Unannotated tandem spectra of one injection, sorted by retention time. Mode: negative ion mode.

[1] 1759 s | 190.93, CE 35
strong (>30%): 146.91
medium (5-30%): 173.01

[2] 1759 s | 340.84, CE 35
strong (>30%): 322.95 296.81 294.79
medium (5-30%): 312.93
weak (<5%): 309.83 292.96

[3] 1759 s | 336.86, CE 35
strong (>30%): 292.90 190.82
medium (5-30%): 290.87 146.84
weak (<5%): 318.99

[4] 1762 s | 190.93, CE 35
strong (>30%): 146.88
medium (5-30%): 173.08

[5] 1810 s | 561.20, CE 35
strong (>30%): 551.58 543.57 542.93 538.49 533.00 529.30 516.64 514.76 498.71 370.77
medium (5-30%): 548.55 546.05 521.96 517.71 515.79 492.02 490.02 473.08 469.00 329.28 304.41

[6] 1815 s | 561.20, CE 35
strong (>30%): 553.13 543.55 517.93 514.96 428.71
medium (5-30%): 542.36 537.47 534.67 529.95 515.86 508.65 505.55 493.12 488.82 477.85 474.08 469.63 445.87 425.89 415.02 396.30 324.84 161.04

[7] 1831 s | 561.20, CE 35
strong (>30%): 542.84 538.50 537.44 529.82 514.99 503.87 484.75
medium (5-30%): 551.79 517.97 499.82 492.82 491.78 488.88 408.68 407.10

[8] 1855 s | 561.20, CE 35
strong (>30%): 551.80 543.08 528.98 516.32 443.42 415.08
medium (5-30%): 541.74 538.05 535.74 530.39 514.69 499.92 467.60 385.41 287.97 286.95

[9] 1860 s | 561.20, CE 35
strong (>30%): 542.93 515.02
medium (5-30%): 560.81 551.95 542.25 528.22 515.63 498.95 488.52 472.84 465.10 447.01 405.24 397.74
weak (<5%): 491.82 221.01

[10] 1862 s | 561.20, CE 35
strong (>30%): 552.17 542.93 538.56 515.06
medium (5-30%): 543.82 533.74 517.70 517.00 515.73 471.12 446.83 286.18

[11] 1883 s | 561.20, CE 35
strong (>30%): 554.82 553.70 551.80 545.01 542.59 514.79 474.28
medium (5-30%): 553.05 543.55 517.13 515.96 414.75 295.33

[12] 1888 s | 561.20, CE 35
strong (>30%): 552.40 537.72 516.38 514.91 289.00
medium (5-30%): 542.74 538.70 530.83 517.81 517.08 499.79 496.83 492.80 471.83 469.02 417.39

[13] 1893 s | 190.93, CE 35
strong (>30%): 146.80
medium (5-30%): 173.12

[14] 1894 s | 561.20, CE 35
strong (>30%): 552.41 543.13 538.45 537.82 516.89 494.83 470.67
medium (5-30%): 553.38 543.91 536.96 515.06 504.90 503.04 492.76 490.28 488.07 473.70 472.38 471.74
weak (<5%): 517.72 456.02

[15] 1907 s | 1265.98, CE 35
strong (>30%): 1105.94
medium (5-30%): 1266.21

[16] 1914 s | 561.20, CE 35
strong (>30%): 552.19 514.74
medium (5-30%): 543.75 542.85 538.49 537.32 534.00 532.97 529.46 515.46 500.00 493.05 473.10 340.97
weak (<5%): 493.76 454.81

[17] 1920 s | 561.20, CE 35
strong (>30%): 542.75 539.42 538.43 516.11 486.88
medium (5-30%): 553.54 552.23 532.68 531.92 524.59 516.87 515.12 511.87 496.96 494.06 471.78 469.17 414.74
weak (<5%): 518.87

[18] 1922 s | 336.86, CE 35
strong (>30%): 292.93 190.86
medium (5-30%): 146.85 145.23
weak (<5%): 262.88

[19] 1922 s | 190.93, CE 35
strong (>30%): 146.85
medium (5-30%): 173.03

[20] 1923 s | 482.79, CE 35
strong (>30%): 465.06 436.86 336.80
medium (5-30%): 482.84 474.61 470.88 459.57 438.96 419.15 414.83 410.71 408.87 395.51 393.09 351.11 347.19 339.29 338.28 292.77 190.96
weak (<5%): 421.08 367.28 261.18

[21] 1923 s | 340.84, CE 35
strong (>30%): 322.95 296.83 294.73
medium (5-30%): 340.67 312.86 298.21 278.82
weak (<5%): 203.00

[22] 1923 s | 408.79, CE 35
strong (>30%): 364.77 363.10
medium (5-30%): 390.96 360.70 340.98 335.11 313.00 311.94
weak (<5%): 380.13 365.80 181.00

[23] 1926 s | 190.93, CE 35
strong (>30%): 146.88
medium (5-30%): 172.96

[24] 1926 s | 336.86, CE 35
strong (>30%): 292.92 190.83
medium (5-30%): 319.03 291.13 262.75 146.94

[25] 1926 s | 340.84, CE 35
strong (>30%): 322.81 296.94 294.86
medium (5-30%): 312.91
weak (<5%): 331.87 325.23 300.83

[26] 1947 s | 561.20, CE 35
strong (>30%): 543.01 540.09 537.89 515.69
medium (5-30%): 543.65 517.35 514.93 492.66 488.18 411.04 370.26 342.65

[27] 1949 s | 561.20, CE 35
strong (>30%): 551.99 545.64 542.71 538.84 528.53 515.03 499.14 468.81
medium (5-30%): 544.89 543.86 537.68 515.91 493.04 488.72 459.74 431.15 415.10 237.13

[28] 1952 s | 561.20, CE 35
strong (>30%): 552.00 543.04 516.04 515.16 487.78
medium (5-30%): 546.31 543.95 538.51 537.67 528.60 520.17 516.89 502.98 498.86 497.75 497.09 489.77 476.68 470.77 467.31 455.92 455.01 447.27

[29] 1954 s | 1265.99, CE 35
strong (>30%): 1106.09
medium (5-30%): 868.66

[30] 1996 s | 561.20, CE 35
strong (>30%): 560.99 552.61 551.84 542.95 520.23 516.92 515.36 514.34 470.76 299.29
medium (5-30%): 559.61 543.70 499.55 496.93 472.99 471.72 378.70 321.26

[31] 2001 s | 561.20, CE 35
strong (>30%): 553.21 542.57 539.40 538.66 493.86
medium (5-30%): 560.85 551.46 545.94 545.21 537.24 514.75 493.20 473.92 472.75 418.97
weak (<5%): 405.22 379.23

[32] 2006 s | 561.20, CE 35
strong (>30%): 552.26 551.64 542.93 517.87 515.06 465.23
medium (5-30%): 543.85 538.55 533.26 517.14 509.92 498.60 477.15 472.73 467.86 452.92 426.62 385.18 301.17
weak (<5%): 521.79

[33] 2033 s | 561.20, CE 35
strong (>30%): 546.11 543.06 538.52 537.35 514.95 486.91 221.12
medium (5-30%): 558.84 552.05 533.83 517.74 516.58 506.51 499.17 493.96 463.33 426.81

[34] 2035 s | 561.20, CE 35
strong (>30%): 560.81 552.78 542.93 514.68
medium (5-30%): 532.66 520.28 517.01 515.28 486.97 425.43
weak (<5%): 544.03

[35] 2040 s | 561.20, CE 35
strong (>30%): 543.02 518.09 514.81 358.52
medium (5-30%): 552.46 543.78 538.86 528.38 515.79 498.61 487.92 452.82 425.03 409.09 277.20

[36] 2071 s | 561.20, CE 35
strong (>30%): 552.24 542.80 524.96 514.96 513.83
medium (5-30%): 561.01 541.90 538.68 537.59 528.67 516.94 515.90 494.95 477.04
weak (<5%): 531.31 454.60

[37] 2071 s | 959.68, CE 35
strong (>30%): 855.05 823.75 773.18 257.29

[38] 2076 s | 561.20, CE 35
strong (>30%): 552.11 542.95 516.38 492.97 492.07
medium (5-30%): 553.37 543.65 530.19 524.59 514.88 472.80 461.54 457.00 425.42 415.06
weak (<5%): 486.82

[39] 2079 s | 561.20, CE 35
strong (>30%): 545.87 543.72 542.99 538.84 532.83 514.77 504.10 488.48
medium (5-30%): 532.16 531.24 525.53 519.75 517.69 507.50 496.57 486.97 471.03 393.19

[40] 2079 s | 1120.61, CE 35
strong (>30%): 1079.80
medium (5-30%): 1102.58 1074.79 1056.57

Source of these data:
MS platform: LTQ-FT (Thermo Fisher Scientific)
This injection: blank or medium control
Data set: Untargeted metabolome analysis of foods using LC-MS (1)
